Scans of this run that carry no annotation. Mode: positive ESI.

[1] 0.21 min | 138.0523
(52.999,16),
(53.937,8),
(55.933,7),
(65.037,16),
(67.055,4),
(74.936,7),
(78.033,18),
(79.039,11),
(79.046,10),
(81.054,15),
(81.936,58),
(82.939,9),
(92.049,73),
(93.055,12),
(94.065,66),
(95.070,15),
(96.043,5),
(96.078,20),
(109.128,4),
(120.048,6),
(136.040,6),
(138.054,100)

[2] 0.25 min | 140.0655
(52.999,3),
(56.944,2),
(81.055,4),
(83.939,1),
(95.013,2),
(95.935,2),
(96.078,33),
(97.080,3),
(109.104,5),
(112.949,4),
(113.941,3),
(123.056,4),
(140.069,100)

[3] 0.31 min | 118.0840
(59.073,31),
(77.039,21),
(91.051,22),
(94.035,40),
(118.085,100)

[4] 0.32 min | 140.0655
(52.998,4),
(80.991,13),
(81.055,7),
(84.963,6),
(96.078,43),
(97.080,16),
(98.074,5),
(112.958,35),
(140.067,100)

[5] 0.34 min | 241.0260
(62.979,20),
(104.992,10),
(116.987,11),
(120.985,28),
(133.024,12),
(143.012,14),
(144.963,9),
(144.987,100),
(145.990,15),
(156.986,41),
(162.999,22),
(186.994,5),
(205.009,57),
(223.020,66),
(227.036,5),
(241.028,90)

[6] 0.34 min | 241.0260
(62.981,100),
(88.994,5),
(102.977,6),
(104.991,42),
(116.993,8),
(118.978,12),
(120.992,12),
(124.042,14),
(128.990,21),
(131.006,14),
(132.985,15),
(133.019,7),
(144.990,41),
(145.993,5),
(156.985,9),
(205.005,12),
(223.021,6)

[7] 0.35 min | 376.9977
(86.101,27),
(88.979,69),
(99.039,37),
(107.964,33),
(153.050,13),
(166.049,45),
(200.096,17),
(227.030,13),
(249.014,34),
(258.048,32),
(258.098,85),
(271.041,82),
(316.958,23),
(329.058,37),
(341.047,16),
(346.077,11),
(359.069,28),
(360.031,63),
(361.068,100),
(362.056,22)

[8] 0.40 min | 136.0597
(55.016,2),
(56.046,2),
(67.001,2),
(91.054,2),
(93.031,3),
(94.041,2),
(109.052,1),
(110.062,1),
(118.063,1),
(119.035,5),
(136.062,100)

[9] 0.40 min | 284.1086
(56.023,13),
(71.049,13),
(72.050,11),
(84.088,13),
(99.045,12),
(110.063,9),
(111.051,10),
(122.045,13),
(124.038,100),
(125.046,22),
(129.053,26),
(162.052,7),
(167.034,10),
(211.077,12),
(214.067,12),
(221.091,7),
(227.111,6),
(239.048,9),
(240.060,12),
(252.086,20),
(269.102,45),
(284.113,17)

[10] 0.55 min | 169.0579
(70.063,3),
(93.066,2),
(97.073,4),
(125.070,100),
(126.072,3),
(126.089,7),
(128.071,2),
(151.048,5),
(152.049,2),
(152.065,3),
(169.060,25)

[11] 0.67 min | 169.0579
(56.049,4),
(66.047,2),
(70.064,4),
(71.068,3),
(82.064,2),
(86.095,3),
(95.057,3),
(97.075,21),
(114.055,3),
(124.070,3),
(125.070,100),
(126.078,7),
(127.119,2),
(139.044,2),
(140.049,6),
(141.061,6),
(142.063,2),
(143.113,2),
(151.049,18),
(152.052,2),
(153.053,3),
(169.062,41)

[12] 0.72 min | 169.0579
(97.075,8),
(123.053,3),
(125.070,100),
(126.073,13),
(140.049,3),
(151.049,7),
(169.060,31)

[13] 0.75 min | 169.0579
(56.029,31),
(70.042,11),
(72.021,18),
(80.026,5),
(82.025,9),
(86.035,16),
(86.072,7),
(93.046,9),
(95.037,9),
(96.986,6),
(97.053,54),
(98.054,11),
(101.055,8),
(107.044,5),
(111.029,12),
(113.049,4),
(115.028,4),
(125.045,100),
(126.048,8),
(139.017,29),
(140.028,6),
(151.025,12)

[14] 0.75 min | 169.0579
(52.986,14),
(53.022,12),
(54.016,11),
(55.915,7),
(56.029,100),
(59.967,16),
(65.016,10),
(66.011,18),
(68.031,12),
(70.046,29),
(70.976,28),
(79.031,5),
(80.025,22),
(83.037,9),
(95.035,84),
(96.021,20),
(96.983,11),
(97.050,14),
(107.037,16),
(115.031,17),
(141.039,20)

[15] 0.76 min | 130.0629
(51.004,37),
(56.031,9),
(58.045,99),
(59.050,5),
(65.017,2),
(75.002,2),
(77.016,100),
(78.019,9),
(89.014,2),
(101.013,3),
(102.021,7),
(103.029,14),
(128.024,3)

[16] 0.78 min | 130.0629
(51.004,26),
(54.013,3),
(56.031,6),
(58.046,100),
(58.975,3),
(59.054,5),
(60.061,2),
(64.001,3),
(70.043,2),
(77.017,62),
(78.023,7),
(79.022,4),
(89.018,4),
(102.021,4),
(102.940,3),
(103.030,6),
(118.029,4),
(128.021,2)

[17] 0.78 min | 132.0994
(51.923,23),
(58.046,36),
(59.054,51),
(65.018,28),
(75.999,10),
(77.015,23),
(78.011,36),
(79.034,22),
(87.079,10),
(91.030,67),
(92.027,12),
(104.974,9),
(105.051,26),
(106.042,6),
(107.027,100),
(107.043,23),
(108.006,17),
(116.972,10),
(117.031,16),
(119.023,22),
(130.041,8)

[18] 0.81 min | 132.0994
(49.996,3),
(51.001,11),
(53.018,3),
(53.918,2),
(58.045,100),
(58.974,5),
(59.051,4),
(63.002,4),
(65.018,13),
(67.019,2),
(73.992,7),
(77.016,7),
(78.016,5),
(90.022,2),
(91.018,3),
(91.028,2),
(94.041,4),
(104.953,3),
(107.020,3)

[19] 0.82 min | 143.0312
(51.004,22),
(52.009,13),
(52.983,31),
(54.998,41),
(58.047,39),
(58.975,14),
(63.000,22),
(63.998,100),
(65.018,62),
(69.012,33),
(70.041,15),
(74.999,15),
(77.017,41),
(78.994,15),
(89.014,25),
(90.021,22),
(91.007,23),
(91.030,63),
(94.003,13),
(101.010,11),
(115.033,34),
(128.020,14)

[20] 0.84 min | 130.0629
(49.994,2),
(51.003,14),
(58.045,100),
(59.038,2),
(59.051,3),
(61.907,3),
(74.998,3),
(77.016,58),
(104.022,3),
(118.027,4)

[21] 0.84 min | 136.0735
(51.004,19),
(54.016,6),
(54.998,4),
(56.960,4),
(63.000,10),
(64.011,4),
(65.019,100),
(66.023,20),
(68.031,4),
(75.002,6),
(77.017,23),
(78.011,11),
(79.021,8),
(80.026,9),
(85.008,4),
(91.030,25),
(92.029,4),
(93.031,11),
(94.018,5),
(107.024,13),
(108.026,6),
(120.058,4)

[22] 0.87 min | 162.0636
(51.012,11),
(60.073,35),
(92.040,13),
(93.043,11),
(93.057,11),
(102.082,14),
(103.028,17),
(105.059,19),
(119.038,24),
(120.045,29),
(121.046,5),
(121.061,6),
(122.011,14),
(123.033,100),
(132.060,14),
(134.989,10),
(135.085,13),
(136.062,33),
(137.053,6),
(145.052,5),
(147.035,18),
(148.083,22)

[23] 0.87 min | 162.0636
(59.065,7),
(60.071,12),
(77.030,10),
(81.062,5),
(85.016,11),
(91.042,17),
(93.046,7),
(93.065,5),
(95.039,42),
(101.026,5),
(103.027,9),
(103.042,10),
(108.042,7),
(109.049,9),
(118.054,7),
(119.038,14),
(120.045,100),
(121.047,8),
(122.053,12),
(123.030,30),
(124.032,10),
(132.072,5)

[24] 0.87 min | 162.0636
(51.016,17),
(52.008,23),
(53.029,14),
(63.012,12),
(64.008,16),
(65.029,48),
(66.025,15),
(77.029,100),
(78.023,37),
(79.018,17),
(80.038,12),
(81.025,12),
(89.027,22),
(91.043,24),
(93.034,23),
(94.027,5),
(117.034,5),
(118.029,11),
(118.052,11),
(120.043,89),
(121.066,7),
(133.064,14)

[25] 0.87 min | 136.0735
(51.015,6),
(53.029,16),
(53.988,3),
(54.024,3),
(55.010,5),
(56.968,3),
(63.013,7),
(65.028,100),
(66.008,3),
(66.037,6),
(67.034,4),
(68.050,4),
(77.029,28),
(78.024,3),
(80.045,3),
(91.044,11),
(92.045,7),
(93.048,6),
(94.041,4),
(94.054,6),
(107.037,8),
(118.051,3)

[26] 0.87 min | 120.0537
(53.028,37),
(65.029,23),
(73.017,13),
(73.995,18),
(74.051,41),
(77.028,100),
(78.022,8),
(80.049,11),
(82.000,22),
(86.979,11),
(91.043,15),
(92.044,29),
(92.887,17),
(93.031,26),
(94.037,7),
(94.052,15),
(94.066,23),
(95.040,79),
(103.043,44),
(105.010,17),
(107.036,35),
(118.050,28)

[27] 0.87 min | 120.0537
(51.015,6),
(52.010,12),
(53.031,6),
(64.007,6),
(65.030,18),
(66.024,10),
(67.029,17),
(67.041,7),
(74.048,7),
(77.001,11),
(77.028,100),
(79.042,9),
(91.044,21),
(92.047,11),
(93.033,9),
(93.046,8),
(93.057,7),
(94.055,8),
(95.040,22),
(103.044,27),
(104.046,7),
(107.062,7)

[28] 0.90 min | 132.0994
(51.015,21),
(53.013,5),
(53.033,8),
(58.056,51),
(59.064,49),
(60.073,17),
(65.029,9),
(66.023,6),
(67.006,4),
(73.018,20),
(77.029,13),
(78.024,15),
(79.030,7),
(91.045,100),
(94.054,7),
(105.058,7),
(106.055,7),
(107.037,12),
(107.048,11),
(108.033,6),
(108.072,7),
(120.054,4)

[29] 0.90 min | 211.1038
(73.993,9),
(82.056,12),
(100.103,24),
(112.959,11),
(113.025,12),
(113.096,29),
(135.078,33),
(140.058,11),
(141.090,100),
(142.094,10),
(146.012,12),
(153.056,12),
(167.071,9),
(168.072,9),
(169.088,22),
(178.038,13),
(181.083,32),
(182.017,8),
(182.085,10),
(182.101,8),
(183.019,10),
(195.011,22)

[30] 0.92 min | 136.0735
(65.024,5),
(70.026,3),
(71.057,2),
(77.027,11),
(79.041,9),
(81.923,9),
(81.950,11),
(83.078,6),
(91.042,76),
(92.043,18),
(94.053,33),
(96.065,12),
(97.917,4),
(108.068,11),
(109.064,9),
(118.058,9),
(119.036,100),
(119.997,9),
(120.042,3),
(121.044,9)

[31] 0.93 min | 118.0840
(51.012,63),
(52.008,3),
(52.018,3),
(56.038,5),
(58.054,100),
(59.058,5),
(64.005,5),
(64.017,4),
(65.026,18),
(66.023,5),
(67.017,5),
(74.909,3),
(75.011,5),
(77.027,38),
(78.021,5),
(78.034,6),
(80.034,2),
(91.041,11),
(93.042,3),
(94.025,3),
(102.033,2)

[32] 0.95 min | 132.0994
(49.995,11),
(51.003,74),
(51.998,5),
(53.019,3),
(54.014,10),
(58.045,100),
(59.052,5),
(60.060,10),
(63.002,6),
(65.017,9),
(77.018,11),
(78.010,9),
(79.020,4),
(89.015,6),
(91.018,4),
(91.031,6),
(91.041,5),
(95.010,4),
(104.028,9),
(117.033,10),
(119.008,3),
(120.039,7)

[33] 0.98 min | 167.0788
(56.028,5),
(57.050,14),
(58.053,6),
(70.043,100),
(72.059,16),
(80.023,7),
(81.028,6),
(96.054,6),
(107.032,12),
(108.048,10),
(113.017,6),
(121.052,83),
(122.058,34),
(123.060,14),
(124.050,7),
(124.087,37),
(125.039,5),
(134.028,6),
(139.897,6),
(140.025,6),
(141.027,6),
(149.043,6)

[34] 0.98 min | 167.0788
(53.018,45),
(54.014,28),
(54.025,28),
(58.045,51),
(63.001,25),
(66.013,44),
(67.032,18),
(68.028,22),
(69.024,17),
(70.043,100),
(73.994,22),
(80.026,26),
(81.019,16),
(88.006,25),
(107.034,51),
(108.044,41),
(110.070,28),
(113.013,16),
(121.048,42),
(122.055,21),
(128.023,17),
(140.020,16)

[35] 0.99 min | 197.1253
(55.033,4),
(70.043,100),
(71.048,5),
(72.058,29),
(82.039,3),
(84.022,3),
(86.070,4),
(98.036,16),
(100.052,17),
(112.091,3),
(124.085,32),
(125.091,2),
(127.032,3),
(127.057,3),
(141.113,17),
(142.117,3),
(152.079,6),
(154.049,14),
(168.031,4),
(169.107,26),
(170.108,5),
(180.075,2)

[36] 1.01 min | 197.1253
(55.037,10),
(69.054,11),
(70.044,100),
(72.059,27),
(84.022,29),
(86.075,28),
(97.002,13),
(98.036,7),
(100.053,21),
(111.958,7),
(113.044,6),
(123.028,6),
(124.086,47),
(125.046,7),
(129.041,13),
(137.082,7),
(140.020,7),
(144.029,9),
(154.049,18),
(169.047,13),
(169.109,19),
(180.070,10)

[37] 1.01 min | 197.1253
(54.014,5),
(54.997,4),
(55.034,8),
(56.030,14),
(57.052,3),
(69.011,3),
(70.007,3),
(70.044,100),
(71.046,9),
(72.060,26),
(73.061,3),
(84.022,4),
(102.021,4),
(124.088,6),
(126.994,4),
(137.049,3),
(142.044,4),
(150.983,3),
(153.038,27),
(154.045,5),
(169.052,3),
(185.001,5)

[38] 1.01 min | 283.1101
(82.006,10),
(140.040,9),
(141.025,13),
(144.056,7),
(167.032,36),
(169.049,14),
(183.051,8),
(195.024,12),
(207.061,7),
(211.059,100),
(212.064,12),
(213.039,8),
(235.061,10),
(236.064,18),
(237.090,9),
(239.055,60),
(240.058,28),
(247.061,16),
(248.067,7),
(254.051,11),
(255.031,9),
(265.069,26)

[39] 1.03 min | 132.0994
(53.026,13),
(54.022,18),
(55.006,24),
(55.042,27),
(58.054,93),
(59.062,100),
(60.068,49),
(66.022,11),
(69.058,17),
(73.016,17),
(77.026,27),
(78.032,16),
(79.038,10),
(86.083,37),
(91.041,34),
(93.045,12),
(94.054,13),
(102.021,10),
(107.036,20),
(107.046,19),
(117.057,35),
(120.052,15)

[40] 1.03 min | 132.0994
(51.011,24),
(52.006,5),
(53.027,26),
(54.023,19),
(57.050,12),
(57.976,5),
(58.054,100),
(59.060,10),
(63.010,6),
(65.029,36),
(71.934,5),
(73.016,8),
(77.024,18),
(79.041,19),
(80.033,10),
(89.023,15),
(91.044,8),
(93.042,11),
(93.958,8),
(117.046,9),
(118.044,13),
(119.047,9)

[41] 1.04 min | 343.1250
(68.039,44),
(73.018,35),
(98.042,28),
(106.052,32),
(114.074,58),
(125.048,31),
(138.050,45),
(149.946,44),
(151.969,35),
(152.058,72),
(154.069,28),
(159.049,29),
(169.059,100),
(170.061,30),
(176.024,55),
(176.056,31),
(198.063,42),
(206.103,44),
(211.068,38),
(215.064,34),
(227.095,28),
(248.100,31)

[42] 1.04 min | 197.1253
(70.052,33),
(72.895,8),
(82.051,8),
(84.032,96),
(85.991,10),
(86.045,17),
(86.085,53),
(93.022,8),
(100.022,9),
(110.008,8),
(115.037,8),
(127.075,10),
(134.050,10),
(139.080,8),
(151.088,12),
(154.055,26),
(155.061,8),
(158.039,12),
(169.061,43),
(181.059,100),
(182.069,20),
(183.053,11)

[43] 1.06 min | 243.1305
(72.070,13),
(84.031,14),
(84.042,9),
(86.082,43),
(87.087,5),
(116.024,10),
(129.049,14),
(132.085,84),
(134.089,8),
(141.050,9),
(152.022,13),
(153.122,5),
(174.036,3),
(187.091,9),
(197.111,100),
(198.046,6),
(198.078,6),
(198.112,6),
(199.060,4),
(200.094,15),
(215.062,8),
(225.103,23)

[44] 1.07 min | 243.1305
(53.026,8),
(56.037,29),
(69.054,6),
(70.982,6),
(72.064,13),
(79.027,8),
(79.040,9),
(81.019,14),
(84.031,100),
(85.024,10),
(86.082,18),
(91.042,4),
(107.039,4),
(110.042,7),
(120.032,8),
(130.047,12),
(144.063,4),
(156.069,7),
(161.062,5),
(197.051,6),
(199.025,5),
(213.079,6)

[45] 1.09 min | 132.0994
(50.005,3),
(51.010,41),
(52.007,2),
(52.015,5),
(53.028,11),
(54.021,6),
(56.039,4),
(58.052,100),
(60.069,3),
(63.007,4),
(65.013,3),
(65.026,6),
(66.020,9),
(67.036,2),
(68.033,7),
(75.007,4),
(76.003,2),
(77.025,40),
(79.043,6),
(93.042,6),
(95.019,6),
(106.047,7)

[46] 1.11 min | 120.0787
(51.021,93),
(52.024,10),
(53.001,3),
(65.035,32),
(66.036,6),
(67.024,3),
(74.014,3),
(75.023,2),
(77.036,100),
(78.041,6),
(80.048,3),
(91.051,17),
(92.051,3),
(94.025,3),
(102.043,7),
(103.036,3),
(103.050,8),
(104.045,4)

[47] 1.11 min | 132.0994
(58.062,3),
(59.072,4),
(60.078,2),
(63.020,1),
(65.035,2),
(73.023,1),
(86.092,18),
(87.100,3),
(91.049,3),
(92.044,2),
(94.062,1),
(104.044,5),
(105.029,1),
(105.052,1),
(106.060,3),
(107.045,4),
(116.068,2),
(116.992,2),
(117.052,4),
(117.064,3),
(118.064,1),
(132.099,100)

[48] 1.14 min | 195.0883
(67.042,12),
(96.079,17),
(108.067,8),
(112.989,7),
(123.088,28),
(124.097,8),
(127.083,20),
(129.067,20),
(136.093,9),
(139.057,10),
(140.985,11),
(149.104,54),
(150.090,10),
(150.106,10),
(151.043,18),
(152.069,8),
(153.100,14),
(167.060,11),
(170.038,13),
(177.100,91),
(178.077,15),
(195.088,100)

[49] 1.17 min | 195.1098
(53.027,86),
(55.043,54),
(57.031,25),
(70.052,39),
(78.023,51),
(80.038,100),
(82.053,32),
(91.038,31),
(96.054,30),
(109.060,31),
(115.040,44),
(117.032,26),
(121.059,32),
(122.069,71),
(123.080,28),
(124.021,49),
(135.077,39),
(140.034,60),
(151.072,34),
(164.015,30),
(168.055,25),
(169.058,79)

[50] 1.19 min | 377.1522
(86.074,34),
(119.020,35),
(216.058,43),
(226.060,27),
(240.069,33),
(244.065,16),
(245.067,15),
(246.064,27),
(257.071,61),
(258.076,55),
(266.017,23),
(287.094,16),
(299.080,22),
(315.098,24),
(330.121,20),
(345.098,100),
(346.103,15),
(348.003,21),
(359.073,32),
(360.083,32),
(361.106,26),
(362.111,36)

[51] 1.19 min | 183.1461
(69.048,23),
(70.041,100),
(71.042,14),
(86.070,14),
(98.075,16),
(114.029,10),
(127.057,25),
(129.037,7),
(130.053,17),
(138.023,14),
(138.100,52),
(139.063,12),
(139.110,14),
(147.010,14),
(155.029,10),
(155.127,63),
(155.971,35),
(156.129,11),
(157.048,11),
(157.104,16),
(158.009,8),
(171.051,7)

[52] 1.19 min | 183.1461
(51.002,9),
(54.995,14),
(55.032,11),
(56.025,9),
(67.016,27),
(70.041,100),
(74.997,11),
(78.020,9),
(79.029,8),
(84.059,13),
(85.021,13),
(92.035,20),
(103.027,14),
(108.053,17),
(111.992,9),
(127.025,8),
(128.031,11),
(129.018,19),
(129.044,12),
(142.037,10),
(167.040,18),
(170.070,10)

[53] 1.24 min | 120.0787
(49.988,8),
(50.998,82),
(54.007,13),
(65.009,22),
(65.935,4),
(77.009,100),
(78.011,2),
(91.020,11),
(102.019,4)

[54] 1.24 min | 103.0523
(50.998,13),
(58.967,4),
(60.015,3),
(60.986,2),
(77.009,100),
(78.014,4),
(79.024,2),
(80.032,3),
(91.024,4)

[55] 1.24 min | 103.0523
(49.988,7),
(50.997,39),
(73.908,3),
(77.009,100),
(78.011,8)

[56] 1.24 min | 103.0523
(49.990,30),
(50.997,100),
(52.001,18),
(62.995,6),
(73.984,5),
(74.991,5),
(77.008,21),
(78.021,6),
(88.906,6)

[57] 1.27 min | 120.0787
(53.011,3),
(55.030,4),
(56.026,2),
(65.010,11),
(67.952,3),
(77.009,51),
(78.013,5),
(79.014,2),
(80.020,4),
(81.908,2),
(91.023,29),
(92.032,2),
(93.037,9),
(94.008,3),
(102.920,3),
(103.023,100),
(104.025,13)

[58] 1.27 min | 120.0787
(50.998,95),
(52.002,5),
(59.947,3),
(65.010,16),
(66.016,8),
(67.001,3),
(74.996,2),
(77.010,100),
(78.012,4),
(91.023,22),
(92.027,6),
(93.012,3),
(100.906,2),
(102.013,6),
(103.021,3),
(106.031,2),
(118.031,6)

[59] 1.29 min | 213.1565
(70.038,14),
(71.055,13),
(72.052,100),
(73.056,10),
(86.067,63),
(102.005,5),
(110.029,5),
(114.059,16),
(116.036,4),
(140.109,34),
(150.102,6),
(158.036,9),
(168.108,24),
(169.081,6),
(169.100,11),
(172.057,6),
(185.128,59),
(185.986,4),
(186.064,6),
(188.006,8),
(188.069,5),
(189.037,4)

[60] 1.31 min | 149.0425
(57.907,5),
(71.030,1),
(73.045,8),
(76.022,3),
(105.066,2),
(107.082,6),
(109.091,2),
(110.064,7),
(121.044,3),
(121.083,7),
(123.061,2),
(124.073,5),
(131.044,3),
(133.013,65),
(133.043,3),
(133.073,5),
(134.013,19),
(135.013,5),
(136.014,3),
(137.072,2),
(149.044,100)

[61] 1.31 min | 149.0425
(61.011,8),
(67.034,6),
(73.046,54),
(75.025,50),
(75.041,9),
(77.021,18),
(77.038,6),
(79.054,8),
(92.048,14),
(95.060,10),
(95.069,6),
(106.068,6),
(115.004,15),
(116.998,10),
(117.051,8),
(119.053,5),
(121.074,7),
(124.042,14),
(133.013,100),
(134.009,7),
(135.012,14),
(149.043,22)

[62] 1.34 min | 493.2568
(61.068,5),
(127.854,5),
(132.102,5),
(182.045,10),
(203.102,5),
(221.091,6),
(245.106,7),
(246.115,3),
(254.106,10),
(325.149,3),
(328.224,11),
(329.139,3),
(377.132,5),
(378.173,4),
(381.211,4),
(397.192,4),
(448.227,4),
(477.231,3),
(478.260,8),
(478.968,4),
(479.129,3),
(493.263,100)

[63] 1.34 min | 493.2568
(87.102,8),
(133.061,9),
(135.090,15),
(165.074,9),
(206.088,12),
(250.057,8),
(269.115,14),
(272.091,10),
(275.049,8),
(284.154,8),
(295.151,12),
(304.097,12),
(321.127,7),
(322.022,10),
(334.975,9),
(370.105,13),
(380.177,19),
(381.173,10),
(382.169,8),
(478.237,9),
(479.144,9),
(493.259,100)

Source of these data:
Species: Antarctic bacteria
Acquired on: Agilent QTOF
Sample: medium: R2YE; treatment: sodium nitroprusside (SNP)
Data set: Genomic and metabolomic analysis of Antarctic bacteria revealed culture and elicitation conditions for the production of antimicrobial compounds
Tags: Metabolome, Antarctic, Bacteria
Accession: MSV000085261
